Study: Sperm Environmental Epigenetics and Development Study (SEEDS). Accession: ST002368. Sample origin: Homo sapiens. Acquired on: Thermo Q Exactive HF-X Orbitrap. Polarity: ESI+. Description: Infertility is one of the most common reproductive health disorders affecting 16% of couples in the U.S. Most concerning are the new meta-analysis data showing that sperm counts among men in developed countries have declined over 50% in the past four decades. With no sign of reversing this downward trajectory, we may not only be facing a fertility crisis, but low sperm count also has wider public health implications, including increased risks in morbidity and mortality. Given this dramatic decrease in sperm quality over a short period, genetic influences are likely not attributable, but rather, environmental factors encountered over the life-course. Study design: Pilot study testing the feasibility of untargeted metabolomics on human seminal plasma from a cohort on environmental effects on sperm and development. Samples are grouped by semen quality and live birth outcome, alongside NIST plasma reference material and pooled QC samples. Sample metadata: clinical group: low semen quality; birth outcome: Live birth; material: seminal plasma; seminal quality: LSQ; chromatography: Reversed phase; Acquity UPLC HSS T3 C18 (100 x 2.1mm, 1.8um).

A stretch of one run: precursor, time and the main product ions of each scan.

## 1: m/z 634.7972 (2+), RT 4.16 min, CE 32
m/z: 634.7971,110.0715,129.1023,590.2729,218.1505,101.0711,625.7906,157.0971,626.2886,216.0980
Relative intensity: 100,13,12,8,7,7,7,7,6,5

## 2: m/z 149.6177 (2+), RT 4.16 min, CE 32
m/z: 103.0888,89.0729,94.0653,112.1119,84.9594,105.9343,82.0651,84.0806,121.0284,149.6172
Relative intensity: 100,89,83,61,56,51,51,35,34,21

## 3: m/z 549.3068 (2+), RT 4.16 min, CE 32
m/z: 110.0711,129.1034,84.0807,84.0449,302.8107,86.0965,539.7574,590.3217,203.1031,540.7477
Relative intensity: 100,60,41,28,22,21,17,16,16,15

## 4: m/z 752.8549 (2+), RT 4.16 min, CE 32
m/z: 129.1023,640.7784,645.7897,187.1441,675.2343,603.2535,744.3218,186.1237,157.0972,744.8069
Relative intensity: 100,47,47,46,45,38,31,28,26,26

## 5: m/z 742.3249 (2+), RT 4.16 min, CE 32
m/z: 634.7972,629.7876,129.1024,445.2402,635.2977,187.1441,946.4275,630.2886,157.0974,703.3347
Relative intensity: 100,76,66,65,58,48,34,33,32,26

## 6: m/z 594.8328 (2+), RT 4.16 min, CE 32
m/z: 129.1023,594.8340,586.3227,84.0808,585.8298,186.1239,234.1085,147.0765,586.8177,130.0500
Relative intensity: 100,78,48,36,32,21,20,18,16,15

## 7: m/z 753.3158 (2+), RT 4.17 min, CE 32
m/z: 753.3209,129.1024,675.2305,603.2572,645.7917,186.1241,640.7807,744.8121,187.1437,157.0972
Relative intensity: 100,10,4,3,3,3,3,3,3,3

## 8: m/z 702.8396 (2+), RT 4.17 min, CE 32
m/z: 702.8421,576.3111,609.8082,129.1024,552.2956,691.3416,819.4294,947.4951,610.3046,159.0767
Relative intensity: 100,12,10,9,8,7,6,5,5,5

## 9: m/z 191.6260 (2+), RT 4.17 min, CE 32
m/z: 145.9667,177.9566,156.0770,127.9561,163.9769,86.0966,144.9586,159.9459,162.9695,110.0717
Relative intensity: 100,91,56,45,42,41,32,32,24,17

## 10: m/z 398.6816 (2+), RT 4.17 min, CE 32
m/z: 129.1024,201.1234,110.0714,86.0965,72.0809,84.0809,398.6806,156.0766,130.1058,391.8907
Relative intensity: 100,69,65,62,48,46,31,29,25,24

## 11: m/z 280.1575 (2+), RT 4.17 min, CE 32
m/z: 116.0707,137.0792,136.0758,117.0742,70.0652,263.1111,71.0690,148.0474,114.0549,120.0530
Relative intensity: 100,84,71,55,10,8,4,4,3,3

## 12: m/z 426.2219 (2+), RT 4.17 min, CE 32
m/z: 426.2219,249.0984,221.1034,86.0965,129.1024,110.0715,176.0820,377.1578,84.0809,417.7105
Relative intensity: 100,85,78,59,43,43,27,26,25,25

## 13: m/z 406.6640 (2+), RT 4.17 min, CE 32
m/z: 72.0809,129.1023,477.2418,70.0290,465.7396,390.2092,406.6633,226.1203,84.0810,465.2449
Relative intensity: 100,67,43,33,29,27,26,24,24,22

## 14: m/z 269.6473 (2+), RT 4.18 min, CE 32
m/z: 86.0965,260.7049,156.0765,84.0808,425.2030,310.1751,147.1131,130.0858,129.1020,136.0758
Relative intensity: 100,40,39,38,27,26,22,21,15,15

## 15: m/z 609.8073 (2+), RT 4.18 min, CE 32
m/z: 609.8082,129.1024,576.3124,691.3375,101.0709,601.2939,819.4339,552.2975,477.2458,226.1207
Relative intensity: 100,13,12,8,8,7,6,6,4,4

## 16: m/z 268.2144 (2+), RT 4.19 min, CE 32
m/z: 259.7014,268.2146,112.1120,84.0810,250.6958,260.2027,58.0655,407.2908,213.1628,222.1676
Relative intensity: 100,100,35,29,28,27,24,24,13,9

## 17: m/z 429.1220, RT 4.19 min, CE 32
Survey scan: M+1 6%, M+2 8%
m/z: 429.1216,411.1107,110.0711,393.0959,84.0809,86.0967,72.0807,129.1029,84.0444,187.1082
Relative intensity: 100,5,3,2,2,2,2,2,1,1

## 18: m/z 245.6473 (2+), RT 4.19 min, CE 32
m/z: 129.1023,183.9122,74.0601,217.9551,84.0445,240.1359,84.0808,85.0289,56.0500,213.9598
Relative intensity: 100,87,57,41,40,40,31,29,26,24

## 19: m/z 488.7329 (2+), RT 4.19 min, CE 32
m/z: 72.0809,106.0500,355.1608,129.1024,84.0445,754.3386,337.1490,383.1569,84.0808,102.0552
Relative intensity: 100,60,51,37,30,30,16,14,14,14

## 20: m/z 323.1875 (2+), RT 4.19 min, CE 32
m/z: 323.1869,266.6451,314.1826,86.0966,90.0550,257.6400,70.0652,115.0866,267.1467,84.0445
Relative intensity: 100,42,19,12,11,11,10,8,8,7

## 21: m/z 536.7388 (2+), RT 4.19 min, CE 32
m/z: 536.7390,110.0717,311.1350,84.0445,101.0710,155.0815,183.0764,136.0759,195.0874,129.1022
Relative intensity: 100,47,29,28,28,25,18,17,16,16

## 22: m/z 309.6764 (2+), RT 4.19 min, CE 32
m/z: 129.1023,86.0965,300.6711,84.0445,84.0808,240.1342,140.0704,132.1020,301.1716,260.1977
Relative intensity: 100,69,63,39,39,29,28,25,24,20

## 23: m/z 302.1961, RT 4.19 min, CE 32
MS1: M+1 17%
m/z: 102.0915,302.1945,123.1170,205.0662,81.0700,62.0603,128.1071,204.0630,84.0810
Relative intensity: 100,95,32,7,7,5,5,4,4

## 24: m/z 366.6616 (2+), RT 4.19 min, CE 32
m/z: 84.0444,201.1235,130.0496,147.0764,102.0550,86.0963,110.0715,88.0395,251.1516,101.0712
Relative intensity: 100,66,57,39,37,36,33,28,23,21

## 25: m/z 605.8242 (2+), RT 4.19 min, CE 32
m/z: 605.8245,597.3139,596.8207,129.1023,597.8062,724.4083,84.0445,84.0807,140.0706,611.3114
Relative intensity: 100,56,40,22,18,9,9,8,8,8

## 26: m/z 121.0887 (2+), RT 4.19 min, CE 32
m/z: 121.0883,107.0730,84.9598,94.0651,111.0233,148.1120,93.0571,134.0968,93.0698,97.0077
Relative intensity: 100,23,23,22,14,13,10,8,8,6

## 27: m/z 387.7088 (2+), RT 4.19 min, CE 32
m/z: 387.7091,86.0965,84.0444,331.1673,378.7041,379.1992,132.1022,102.0554,322.1577,70.0653
Relative intensity: 100,22,19,19,15,12,11,11,11,9

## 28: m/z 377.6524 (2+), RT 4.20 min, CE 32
m/z: 201.1234,86.0964,526.1871,84.0444,70.0290,129.1027,398.1277,130.0502,72.0808,229.1195
Relative intensity: 100,64,55,27,22,18,16,13,12,12

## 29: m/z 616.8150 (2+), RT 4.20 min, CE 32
m/z: 616.8144,608.3055,607.8091,110.0714,552.7864,129.1021,608.7969,594.3035,594.8050,221.1039
Relative intensity: 100,16,12,8,7,6,6,3,3,2

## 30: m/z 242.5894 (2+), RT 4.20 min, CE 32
m/z: 197.5916,242.5893,183.9122,206.5973,224.0885,112.0369,193.1390,153.0507,171.0801,198.0932
Relative intensity: 100,57,42,42,29,27,27,26,23,21

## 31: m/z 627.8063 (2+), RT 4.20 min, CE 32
m/z: 627.8048,110.0715,129.1023,156.0771,723.3699,620.3267,619.2931,136.0755,620.5091,87.0553
Relative intensity: 100,71,25,21,17,15,15,15,15,13

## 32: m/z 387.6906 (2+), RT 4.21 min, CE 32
m/z: 331.1679,84.0443,378.7052,86.0967,379.1985,102.0550,322.1616,70.0652,115.0862,323.1879
Relative intensity: 100,87,68,63,45,39,36,34,31,29

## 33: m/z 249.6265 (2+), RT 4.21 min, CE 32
m/z: 189.6001,241.1129,170.0601,132.0809,110.0715,159.0921,144.0810,213.0983,235.1192,203.5982
Relative intensity: 100,82,71,70,61,58,57,35,29,26

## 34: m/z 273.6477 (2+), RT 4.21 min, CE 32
m/z: 84.0445,86.0965,397.1829,288.2032,255.6370,70.0653,399.2361,286.1512,112.0870,232.6346
Relative intensity: 100,64,42,24,19,18,18,16,16,15

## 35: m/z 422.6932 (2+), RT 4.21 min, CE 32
m/z: 86.0965,731.2956,422.6930,501.2403,616.2662,116.0706,70.0653,129.1027,386.2119,84.0448
Relative intensity: 100,16,14,14,10,10,9,6,6,5

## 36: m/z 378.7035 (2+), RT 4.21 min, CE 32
m/z: 369.6981,313.1562,370.1988,378.7037,84.0445,166.0977,86.0965,249.6606,313.6562,102.0552
Relative intensity: 100,43,32,29,18,16,15,11,9,9

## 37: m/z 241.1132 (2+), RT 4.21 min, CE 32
m/z: 189.6000,144.0810,170.0601,110.0715,235.1190,190.1011,148.1120,213.0974,183.9116,227.0206
Relative intensity: 100,86,66,53,44,19,16,16,15,14

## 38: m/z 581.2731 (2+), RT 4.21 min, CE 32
m/z: 147.0767,234.1087,130.0500,159.0766,129.1024,141.0659,187.0709,84.0444,102.0551,488.2393
Relative intensity: 100,95,68,59,49,49,49,48,32,28

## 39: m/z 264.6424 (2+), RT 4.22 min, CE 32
m/z: 84.0445,86.0965,397.1833,70.0653,288.2028,399.2353,112.0870,286.1511,132.1021,199.0951
Relative intensity: 100,63,37,23,20,19,19,18,11,11

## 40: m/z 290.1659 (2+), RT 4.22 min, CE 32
m/z: 70.0653,110.0716,116.0708,86.0964,290.1619,156.0766,233.1079,395.2018,367.2071,368.1557
Relative intensity: 100,60,35,23,19,19,10,9,7,7

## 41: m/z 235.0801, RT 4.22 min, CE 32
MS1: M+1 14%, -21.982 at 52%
m/z: 235.0780,110.0712,220.9854,207.0529,179.1057,84.9600,136.0500,204.9855,70.0652,120.0574
Relative intensity: 100,9,8,7,6,5,5,4,4,4

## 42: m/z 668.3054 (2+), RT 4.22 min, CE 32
m/z: 129.1023,216.0975,668.3095,193.0822,187.0719,928.4398,159.0755,141.0657,106.0503,101.0713
Relative intensity: 100,77,69,63,60,54,53,45,36,34

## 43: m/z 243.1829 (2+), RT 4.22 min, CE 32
m/z: 197.5914,193.1381,228.9983,104.1074,243.1796,102.0916,206.5978,123.1174,150.1290,202.1085
Relative intensity: 100,94,58,47,47,35,30,21,20,20

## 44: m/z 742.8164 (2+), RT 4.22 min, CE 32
m/z: 445.2399,630.2797,129.1024,532.2731,261.1554,947.4092,157.0974,630.7766,186.1238,295.1405
Relative intensity: 100,71,70,34,33,32,32,29,28,26

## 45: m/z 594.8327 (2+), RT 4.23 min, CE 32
m/z: 129.1023,594.8285,110.0716,84.0808,586.3271,585.8182,84.0443,186.1248,86.0962,586.8202
Relative intensity: 100,76,54,46,41,35,22,18,16,14

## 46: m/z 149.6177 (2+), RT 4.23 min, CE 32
m/z: 89.0730,103.0888,94.0652,112.1122,82.0655,105.9342,84.9598,84.0808,121.0282,149.6172
Relative intensity: 100,100,82,50,44,39,35,22,21,19

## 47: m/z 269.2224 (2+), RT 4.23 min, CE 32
m/z: 269.2225,260.7092,261.2107,112.1122,251.7041,84.0808,409.3061,58.0654,260.2163,242.6994
Relative intensity: 100,89,28,28,25,23,19,18,9,8

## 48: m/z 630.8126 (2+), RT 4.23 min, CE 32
m/z: 630.8121,621.8083,622.3076,508.7790,129.1024,355.1619,489.2791,604.3051,175.1192,732.4006
Relative intensity: 100,37,21,16,14,12,12,11,10,7

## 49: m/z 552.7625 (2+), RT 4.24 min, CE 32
m/z: 147.0767,234.1086,130.0501,129.1024,84.0445,355.1608,227.0664,337.1508,217.0820,199.0714
Relative intensity: 100,64,61,51,43,38,36,30,28,27

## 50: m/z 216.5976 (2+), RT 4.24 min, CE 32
m/z: 202.9635,186.9690,203.0162,120.0810,162.0791,174.9326,185.0036,176.0826,110.0724,99.0801
Relative intensity: 100,63,59,51,37,34,31,30,25,24

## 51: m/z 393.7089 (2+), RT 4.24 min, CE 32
m/z: 393.7094,384.7053,337.1690,84.0448,328.1598,86.0968,385.2054,70.0652,110.0713,84.0808
Relative intensity: 100,34,26,21,17,17,15,11,10,9

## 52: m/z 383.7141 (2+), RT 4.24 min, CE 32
m/z: 110.0716,136.0745,383.7119,70.0650,84.0442,84.0807,129.1028,86.0969,377.1865,72.0808
Relative intensity: 100,69,56,45,41,33,32,32,29,26

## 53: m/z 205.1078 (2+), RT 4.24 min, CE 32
m/z: 190.9961,191.9721,172.9853,177.9556,145.9664,186.9992,149.0242,159.9470,127.9571,112.1126
Relative intensity: 100,29,25,24,19,18,15,13,13,12

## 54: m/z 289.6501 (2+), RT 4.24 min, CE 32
m/z: 70.0653,110.0718,156.0762,86.0968,233.1083,116.0703,243.0805,368.1565,183.1494,156.0495
Relative intensity: 100,50,42,42,39,27,19,13,10,10

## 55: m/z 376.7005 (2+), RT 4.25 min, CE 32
m/z: 118.0866,247.1289,72.0811,110.0716,84.0443,130.0511,184.0972,136.0763,70.0653,230.1044
Relative intensity: 100,98,57,47,47,39,35,33,30,20

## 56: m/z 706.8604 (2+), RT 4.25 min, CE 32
m/z: 706.8618,186.1241,110.0713,214.1183,698.3492,697.8675,129.1026,169.0965,141.1024,1199.6031
Relative intensity: 100,20,13,7,6,6,5,4,4,4

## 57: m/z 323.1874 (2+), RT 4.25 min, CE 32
m/z: 323.1901,116.0707,129.1024,70.0652,84.0808,86.0968,266.6486,370.7078,115.0874,314.1840
Relative intensity: 100,95,74,41,34,28,26,23,21,17

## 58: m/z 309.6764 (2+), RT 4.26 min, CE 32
m/z: 129.1025,86.0965,84.0809,300.6743,218.8684,263.9012,102.0555,84.0440,140.0704,216.7296
Relative intensity: 100,87,70,58,56,46,42,33,27,24

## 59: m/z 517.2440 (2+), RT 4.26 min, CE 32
m/z: 72.0808,159.0767,141.0659,187.0721,129.1023,106.0500,102.0551,84.0444,450.7250,84.0808
Relative intensity: 100,99,75,63,52,49,41,36,35,23

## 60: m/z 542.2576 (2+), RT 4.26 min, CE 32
m/z: 542.2585,110.0715,129.1024,646.6771,203.1031,84.0445,84.0809,231.0973,195.0870,647.0096
Relative intensity: 100,82,61,39,34,29,27,23,21,18
